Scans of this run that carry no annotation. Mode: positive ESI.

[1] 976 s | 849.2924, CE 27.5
strong (>30%): 91.9487 91.9545 167.0563 184.0736 225.0442 226.0435 239.0956 240.0954 259.2863 299.0634 525.0796 666.6215
medium (5-30%): 81.0817

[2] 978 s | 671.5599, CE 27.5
strong (>30%): 671.5607
medium (5-30%): 71.0860 91.9528 263.2770 491.8621 636.4490

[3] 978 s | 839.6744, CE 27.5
strong (>30%): 91.9486 91.9548 184.0747 839.6756
medium (5-30%): 139.0911 177.1516 187.1809 232.7369 319.2274 557.4202

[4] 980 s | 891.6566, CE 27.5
strong (>30%): 91.9521 640.6000 764.5963
medium (5-30%): 62.9863 86.0968 146.9819 184.0743 211.0731 352.4246 438.8492 823.6607

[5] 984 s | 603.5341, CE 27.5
strong (>30%): 603.5330
medium (5-30%): 69.1025 71.9124 91.9502 224.2296 244.7513 513.4900 561.1478

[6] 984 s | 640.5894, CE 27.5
strong (>30%): 91.9529 106.0534 357.8566 386.4021 425.0933
medium (5-30%): 73.9552

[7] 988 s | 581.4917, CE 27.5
strong (>30%): 581.4903
medium (5-30%): 91.9479 91.9531 106.9552 268.3008 269.3020

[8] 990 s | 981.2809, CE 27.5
strong (>30%): 91.0579 91.9512 167.0563 225.0443 239.0961 299.0631 359.0305
medium (5-30%): 74.9245 139.9519 155.1812 230.9116 240.0962 300.0645 355.0710 360.0286 502.5110 541.6829 567.9536

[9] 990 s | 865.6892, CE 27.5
strong (>30%): 91.9525 184.0731 865.6818
medium (5-30%): 118.9472 226.0035 584.6997 619.1849 637.4756 742.1467 742.2849 849.9656

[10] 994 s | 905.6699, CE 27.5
strong (>30%): 91.9519 184.0740 654.6179 778.6126
medium (5-30%): 86.0968 89.0282 146.9824 161.8532 281.1487 446.3761 665.2114 837.6641

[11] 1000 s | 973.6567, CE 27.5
strong (>30%): 654.6186 778.6125
medium (5-30%): 86.0967 91.9498 146.9823 837.6877
weak (<5%): 265.9146 336.0824 342.8839 589.9921 654.5130

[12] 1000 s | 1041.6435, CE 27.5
strong (>30%): 654.6188 778.6121 837.6844
medium (5-30%): 86.0965 91.9503 146.9818 368.9185 646.8568 696.4478 923.4215 946.9313
weak (<5%): 102.9222 129.0263 165.8633 172.1978 332.1905 458.4217

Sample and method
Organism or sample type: Mus musculus
MS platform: Thermo Q Exactive Orbitrap
Study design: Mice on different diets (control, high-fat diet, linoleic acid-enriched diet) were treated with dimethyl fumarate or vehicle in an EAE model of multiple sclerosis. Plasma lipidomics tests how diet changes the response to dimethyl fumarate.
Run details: material: blood plasma; treatment: dimethyl fumarate; medium: high-fat diet; chromatography: Reversed phase; Thermo Acclaim C30 (150 x 2.1mm,3um); diet: HFD
Title: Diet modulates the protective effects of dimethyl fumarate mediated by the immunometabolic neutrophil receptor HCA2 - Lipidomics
